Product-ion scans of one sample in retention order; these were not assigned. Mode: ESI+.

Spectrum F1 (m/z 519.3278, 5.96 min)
# m/z  Abundance (%)
163.052  100
207.045  44
207.082  42
517.346  26
102.027  21
519.333  20
178.077  19
301.204  19
479.347  17
222.072  12
209.061  12
479.305  10
164.055  10
82.979  10
208.046  9
337.225  9
347.212  9
95.056  9
133.077  9
221.108  9
165.066  8
181.065  8
502.422  8
223.077  8
195.081  7
184.051  7
477.322  7
319.214  7
365.186  6
516.339  6
121.002  6
137.038  6
475.314  6
175.124  6
179.049  6
196.085  6

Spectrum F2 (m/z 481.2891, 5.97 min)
# m/z  Abundance (%)
481.289  100
355.215  46
479.309  19
207.083  16
356.220  13
168.045  12
140.047  8
373.226  3
349.186  3
121.075  3
208.085  2
167.047  2
383.320  2
165.066  2
479.233  2
123.090  2
183.083  1
123.019  1
151.088  1
169.048  1
141.049  1
179.085  1
133.076  1
109.072  1
97.072  1
119.060  1
348.279  1
293.201  1
478.328  1
349.286  1
189.144  1
81.038  1
95.056  1
159.094  1
105.042  1
415.354  1

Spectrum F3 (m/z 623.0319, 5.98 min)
# m/z  Abundance (%)
623.032  100
540.004  83
477.986  31
558.014  27
538.255  18
475.989  18
455.982  17
393.964  17
565.244  13
413.971  12
415.966  12
331.945  11
541.006  11
566.248  6
289.930  6
457.979  5
351.950  5
539.259  5
521.251  5
493.255  5
607.256  4
478.987  4
581.276  4

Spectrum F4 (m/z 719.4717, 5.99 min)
# m/z  Abundance (%)
717.462  100
719.473  81
563.356  47
184.055  46
619.381  42
591.350  36
549.374  24
716.445  19
559.359  19
620.385  19
631.384  17
463.265  16
564.354  16
545.343  15
335.210  15
211.038  15
593.371  14
423.226  13
447.229  12
407.232  12
575.354  12
589.335  11
125.070  11
391.236  11
547.359  10
295.142  9
323.138  9
573.370  9
535.356  9
557.344  8
561.340  8
717.370  8
561.370  7
592.362  7
351.203  7
421.219  7

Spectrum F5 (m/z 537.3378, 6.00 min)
# m/z  Abundance (%)
537.338  100
417.292  95
477.316  50
418.295  27
357.268  21
478.319  13
335.286  6
109.074  5
95.057  5
358.271  4
419.300  3
535.362  3
123.090  3
336.286  2
207.080  2
479.318  2
149.111  2
173.111  2
107.058  2
135.093  2
299.259  2
97.072  2
93.040  2
209.134  2

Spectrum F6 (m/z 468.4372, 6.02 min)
# m/z  Abundance (%)
368.344  100
311.284  71
468.437  52
369.348  33
312.288  17
328.312  16
102.063  14
123.090  5
370.349  4
465.333  4
453.330  3
329.316  3
184.149  2
85.033  2
109.074  2

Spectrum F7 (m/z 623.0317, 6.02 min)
# m/z  Abundance (%)
623.032  100
540.004  87
477.985  31
558.016  26
393.964  18
475.991  17
455.981  16
413.971  12
415.966  11
331.946  11
541.006  9
351.952  8
289.932  6
457.980  5
373.958  5
478.985  4
395.957  4
269.924  4

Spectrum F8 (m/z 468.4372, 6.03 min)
# m/z  Abundance (%)
368.345  100
311.284  73
468.437  53
369.347  33
328.311  15
312.287  15
102.063  13
453.330  5
370.352  4
329.315  4
123.092  3
208.116  3
412.371  3
85.035  3
154.101  3
95.056  3
121.075  2
465.324  2
109.073  2
81.039  2

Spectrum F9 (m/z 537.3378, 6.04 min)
# m/z  Abundance (%)
537.338  100
417.292  98
477.314  52
418.295  37
357.267  19
478.319  19
335.285  6
358.273  6
419.302  4
109.074  3
535.362  3
121.075  3
479.321  3
95.056  2
195.121  2
395.305  2

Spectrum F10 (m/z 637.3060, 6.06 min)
# m/z  Abundance (%)
581.242  100
525.178  41
393.080  36
337.015  36
582.244  31
637.305  28
526.180  12
147.094  9
469.114  8
394.084  7
583.249  5
239.032  5
338.015  3
634.474  2
527.185  2
470.115  2

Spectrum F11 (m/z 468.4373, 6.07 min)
# m/z  Abundance (%)
368.344  100
311.284  64
468.437  51
369.349  28
312.288  15
102.062  14
328.312  11
453.334  7
329.314  5
123.091  4
370.351  4
465.327  3
109.074  3
81.038  3
412.369  3
133.075  2
95.055  2
277.205  2
128.083  2

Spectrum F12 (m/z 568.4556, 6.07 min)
# m/z  Abundance (%)
368.345  100
311.284  29
369.348  27
568.455  23
123.091  16
102.063  8
312.287  7
394.363  4
328.309  4
370.349  3
81.037  2

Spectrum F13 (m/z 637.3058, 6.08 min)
# m/z  Abundance (%)
581.242  100
393.079  41
525.178  40
337.014  40
582.245  34
637.305  27
526.181  12
469.115  10
147.094  9
394.083  7
583.248  6
239.031  6
338.017  5
295.097  3
470.118  2
189.145  2

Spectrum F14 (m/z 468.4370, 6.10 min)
# m/z  Abundance (%)
368.344  100
311.284  62
468.437  55
369.349  26
328.312  16
312.286  14
102.063  10
123.090  6
95.055  5
329.313  4
109.074  4
453.332  4
154.099  4
85.033  3
151.089  3
155.084  2
370.350  2
81.038  2
165.106  2
277.203  2
313.287  2

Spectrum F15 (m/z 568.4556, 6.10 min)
# m/z  Abundance (%)
368.345  100
568.457  30
369.348  30
311.283  29
123.092  17
312.289  7
102.064  6
394.362  4
328.313  4
335.135  3
253.091  3
81.039  3
370.355  3

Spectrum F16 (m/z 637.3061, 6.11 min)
# m/z  Abundance (%)
581.242  100
525.178  43
393.079  40
337.015  38
582.245  33
637.306  26
526.181  12
469.114  10
147.094  10
394.082  6
239.032  6
583.249  5
338.017  5
295.098  3
470.117  2
527.184  2
634.473  2

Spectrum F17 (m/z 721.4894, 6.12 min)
# m/z  Abundance (%)
721.491  100
719.475  80
561.377  48
591.349  38
577.369  28
718.500  25
184.054  24
447.231  23
423.229  22
479.259  19
562.381  19
575.387  17
592.354  16
559.394  16
589.332  16
687.480  16
211.041  14
578.371  12
547.355  12
559.363  12
503.259  11
335.140  10
633.396  10
533.342  10
407.236  9
295.137  9
449.245  9
207.080  9
322.127  9
311.137  9
549.375  8
323.138  8
435.231  8
405.218  8
448.235  8
573.340  7

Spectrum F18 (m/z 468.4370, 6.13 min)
# m/z  Abundance (%)
368.344  100
311.284  78
468.437  54
369.348  30
328.310  16
312.287  16
102.063  13
109.075  10
154.101  10
123.091  9
277.202  7
121.075  6
95.057  6
135.093  5
370.351  5
81.037  5
293.198  5
173.100  4
412.371  4
133.076  4
97.072  4
313.292  4
187.128  4
93.040  4
279.217  4
151.089  3
85.072  3
131.062  3
111.054  3
147.094  3
191.161  3
177.106  3
119.060  3
465.316  3
107.058  3
179.125  3

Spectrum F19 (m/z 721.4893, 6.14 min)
# m/z  Abundance (%)
719.477  100
721.493  81
591.350  53
447.231  45
561.379  34
718.491  25
577.367  22
479.258  22
184.055  21
423.230  20
592.354  19
559.358  18
589.337  16
562.377  15
435.229  14
575.392  14
547.357  14
578.373  13
211.040  12
687.477  11
319.214  10
560.361  10
573.340  10
448.233  10
461.251  10
449.248  10
279.111  9
407.235  9
263.113  9
295.142  9
633.397  9
477.242  9
405.222  8
549.374  8
335.138  8
421.212  8

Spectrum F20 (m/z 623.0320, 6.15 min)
# m/z  Abundance (%)
623.032  100
540.004  83
477.986  33
558.016  28
393.964  20
475.990  18
455.983  18
413.972  12
331.945  12
415.966  11
541.005  11
621.309  10
351.951  7
536.240  7
591.260  7
289.932  6
373.956  4
531.235  4
457.979  4
559.017  4
353.948  4

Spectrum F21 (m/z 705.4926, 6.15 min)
# m/z  Abundance (%)
184.054  100
705.492  48
561.375  42
703.474  37
615.387  25
562.379  16
260.173  16
575.358  13
335.211  11
687.482  8
463.264  8
391.241  8
185.057  8
702.465  7
616.396  6
573.341  6
449.282  6
685.468  6
136.038  6
576.362  6
407.234  5
686.466  5
559.392  5
337.155  5
164.036  5
563.379  5
617.399  5
559.367  5
591.384  5
392.221  5
347.173  4
577.370  4
576.396  4
688.488  4
574.384  4
560.361  4

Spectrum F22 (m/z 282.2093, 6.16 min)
# m/z  Abundance (%)
282.209  100
134.072  78
211.117  13
210.110  11
135.076  8
106.038  2
212.121  2

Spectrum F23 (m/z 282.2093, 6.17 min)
# m/z  Abundance (%)
282.209  100
134.072  82
211.118  14
210.111  9
135.076  7
170.076  2

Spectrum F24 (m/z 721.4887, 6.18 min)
# m/z  Abundance (%)
719.497  100
447.232  40
721.493  38
559.358  33
591.351  31
577.371  18
560.362  16
573.373  16
319.212  15
184.054  15
718.462  14
718.491  14
592.349  12
547.357  12
479.258  11
589.333  10
448.232  10
461.250  9
685.463  9
557.379  9
335.138  8
423.265  8
423.226  8
565.370  7
574.383  7
578.372  6
593.361  6
561.372  6
279.108  6
686.469  5
421.214  5
590.333  5
375.242  5
531.357  5
263.114  5
548.363  5

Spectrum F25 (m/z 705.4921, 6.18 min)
# m/z  Abundance (%)
184.054  100
703.475  60
575.355  52
705.492  46
615.387  29
561.374  23
559.361  22
260.174  18
576.359  18
463.261  12
335.211  12
685.464  12
391.240  11
562.376  11
702.463  10
616.390  10
577.363  8
560.359  8
573.373  8
319.213  8
573.340  8
185.055  8
136.038  7
687.481  7
447.268  7
533.344  6
211.040  6
574.381  6
392.230  6
164.036  6
296.089  6
261.176  5
337.151  5
407.237  5
686.469  5
603.389  5

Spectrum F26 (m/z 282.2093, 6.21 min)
# m/z  Abundance (%)
282.209  100
134.072  94
210.110  16
211.118  13
135.076  7
116.081  3
119.059  2
133.075  2
224.126  2
95.056  2

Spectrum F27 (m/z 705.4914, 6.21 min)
# m/z  Abundance (%)
184.054  100
703.476  63
575.354  60
559.359  43
705.490  38
615.388  19
576.359  19
560.362  17
260.175  16
573.338  14
685.468  11
319.215  10
702.469  9
561.369  9
391.238  9
447.267  8
335.211  7
461.246  7
557.377  7
279.109  7
574.378  7
577.360  7
463.262  7
296.085  6
616.388  6
687.484  6
563.356  6
603.389  6
407.235  6
164.036  5
574.347  5
211.039  5
392.220  5
323.136  4
562.382  4
375.242  4

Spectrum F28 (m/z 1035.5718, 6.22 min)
# m/z  Abundance (%)
1035.569  100
1002.575  62
1003.579  44
969.578  39
970.578  31
259.155  27
561.266  23
489.206  19
593.276  18
1004.580  15
709.357  12
937.586  12
693.361  12
694.365  12
971.582  12
260.161  11
528.266  11
936.580  11
766.424  10
637.303  10
545.269  9
255.069  9
594.284  8
732.429  8
676.359  7
562.266  7
341.113  7
733.426  6
490.212  6
695.378  6
765.425  6
506.209  6
767.430  6
475.196  5
913.516  5
449.177  5

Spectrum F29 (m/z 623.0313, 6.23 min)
# m/z  Abundance (%)
623.032  100
540.003  86
477.985  34
558.015  26
455.982  17
393.964  17
475.989  16
415.966  12
413.970  12
541.007  9
331.944  8
351.950  7
457.980  6
289.931  5
353.950  4

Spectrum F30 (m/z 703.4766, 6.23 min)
# m/z  Abundance (%)
184.054  100
703.477  78
559.360  51
575.356  50
701.460  31
573.338  27
576.358  20
560.364  17
260.175  13
447.265  11
461.246  11
561.373  10
615.386  9
603.387  9
574.342  9
577.370  8
319.214  8
685.472  8
335.209  8
463.262  7
447.236  7
391.239  7
591.387  7
323.135  6
211.039  6
557.379  6
687.476  6
375.246  6
533.342  5
407.232  5
448.269  5
617.403  5
392.221  5
279.110  5
475.262  5
405.222  4

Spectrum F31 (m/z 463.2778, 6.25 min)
# m/z  Abundance (%)
463.277  100
355.216  38
356.219  10
131.021  2
373.228  1
135.092  1
145.077  1
123.091  1
409.338  1
357.222  1
105.042  1
461.317  1
133.077  1
147.094  1

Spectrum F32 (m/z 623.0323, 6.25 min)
# m/z  Abundance (%)
623.032  100
540.004  93
477.985  35
558.015  28
393.964  25
455.983  23
475.990  23
413.971  13
415.967  13
331.944  12
541.007  11
351.952  9
289.931  6
457.980  6
353.949  5
478.987  4

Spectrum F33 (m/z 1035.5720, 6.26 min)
# m/z  Abundance (%)
1035.569  100
1002.571  76
969.578  59
593.276  48
1003.574  42
970.580  39
259.155  37
489.206  35
561.268  26
260.159  24
1033.712  23
594.278  22
694.367  19
971.583  18
1004.589  17
528.262  16
1031.691  15
562.270  15
693.364  15
936.576  14
937.581  14
255.070  13
637.305  13
732.414  13
591.256  12
1032.695  12
938.584  12
709.356  12
766.428  12
676.357  11
184.054  10
229.132  10
139.087  9
463.281  9
545.278  9
733.421  8

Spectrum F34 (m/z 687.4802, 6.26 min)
# m/z  Abundance (%)
687.481  100
685.466  66
561.373  12
335.210  8
391.239  7
575.390  7
319.214  5
562.379  3
331.178  3
389.221  3
333.196  3
392.240  3
576.392  3
317.200  3
184.054  3
375.243  2
559.358  2
684.446  2
573.373  2
207.083  2
377.258  2
259.153  2
526.450  1
277.200  1

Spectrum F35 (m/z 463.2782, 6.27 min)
# m/z  Abundance (%)
463.278  100
355.216  39
356.219  9
149.108  2
373.228  2
109.073  2
135.092  2
123.092  2
133.078  1
121.075  1
357.222  1
95.056  1
131.023  1
147.094  1
168.046  1
161.112  1
159.094  1
461.323  1
81.039  1
381.344  1
97.072  1
163.125  1

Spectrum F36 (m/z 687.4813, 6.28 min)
# m/z  Abundance (%)
687.481  100
685.466  81
335.209  12
391.239  11
319.213  6
559.357  6
561.373  5
317.195  4
573.375  4
375.242  4
575.388  4
331.179  4
184.053  3
392.242  3
389.225  3
579.382  2
336.212  2
282.270  2
528.423  2
562.378  2
333.198  2
387.210  2
684.454  2

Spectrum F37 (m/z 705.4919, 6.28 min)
# m/z  Abundance (%)
184.054  100
575.355  44
705.491  42
703.476  34
573.338  15
391.238  14
576.361  13
335.208  12
463.261  12
603.386  11
687.481  11
260.173  10
547.361  10
702.468  9
577.365  9
574.339  8
323.136  7
559.357  6
533.339  6
211.040  6
407.231  6
447.227  5
688.486  5
185.057  5
561.374  5
560.362  5
392.231  4
477.278  4
164.035  4
604.393  4
685.472  4
296.087  4
379.164  4
407.201  4
491.291  3
572.329  3

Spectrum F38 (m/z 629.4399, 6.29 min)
# m/z  Abundance (%)
629.438  100
335.210  74
319.213  26
627.420  23
317.198  20
336.213  20
333.194  13
337.224  11
109.073  6
315.144  5
320.218  5
330.290  5
195.082  5
613.437  5
332.178  5
277.202  5
331.177  4
611.429  4
207.080  4
351.206  4
271.156  4
279.220  4
95.056  4
107.058  3
353.223  3
137.071  3
353.254  3
321.228  3
133.075  3
187.127  3
161.108  3
121.074  3
318.200  3
503.336  3
175.130  3
349.189  3

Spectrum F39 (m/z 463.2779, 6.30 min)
# m/z  Abundance (%)
463.278  100
355.216  42
356.217  8
333.195  6
149.071  5
140.048  4
461.355  4
461.317  4
168.044  3
135.091  2
357.229  2
207.082  2
373.234  2
275.260  2
163.129  2
165.069  2
149.111  2
109.076  2
123.089  2
460.404  2
131.022  2
123.054  2
81.038  2
121.075  2
221.099  2
107.057  2
151.127  2
133.078  2
97.072  1
175.129  1
83.055  1
161.112  1
445.328  1
460.344  1
334.197  1
95.055  1

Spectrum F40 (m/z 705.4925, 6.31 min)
# m/z  Abundance (%)
184.054  100
705.492  78
575.354  74
576.359  29
703.476  29
463.263  27
335.209  19
391.238  15
687.478  13
323.138  13
577.360  13
702.467  12
603.385  12
379.165  10
547.354  9
464.266  8
211.042  7
688.484  7
407.232  7
533.346  7
561.371  7
267.107  7
477.282  7
185.056  6
563.353  6
450.254  6
617.403  6
491.298  5
604.393  5
392.242  5
534.347  5
573.340  5
207.081  5
505.312  4
307.138  4
572.328  4

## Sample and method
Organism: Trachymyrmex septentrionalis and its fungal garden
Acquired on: impact HD
Study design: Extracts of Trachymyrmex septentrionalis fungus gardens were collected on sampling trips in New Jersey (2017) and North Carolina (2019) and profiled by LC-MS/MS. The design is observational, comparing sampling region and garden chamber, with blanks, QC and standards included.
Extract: dichloromethane:methanol 2:1
Material: fungus garden
Latitude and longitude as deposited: 39.71 N, 74.56 W
Chamber: top
Title: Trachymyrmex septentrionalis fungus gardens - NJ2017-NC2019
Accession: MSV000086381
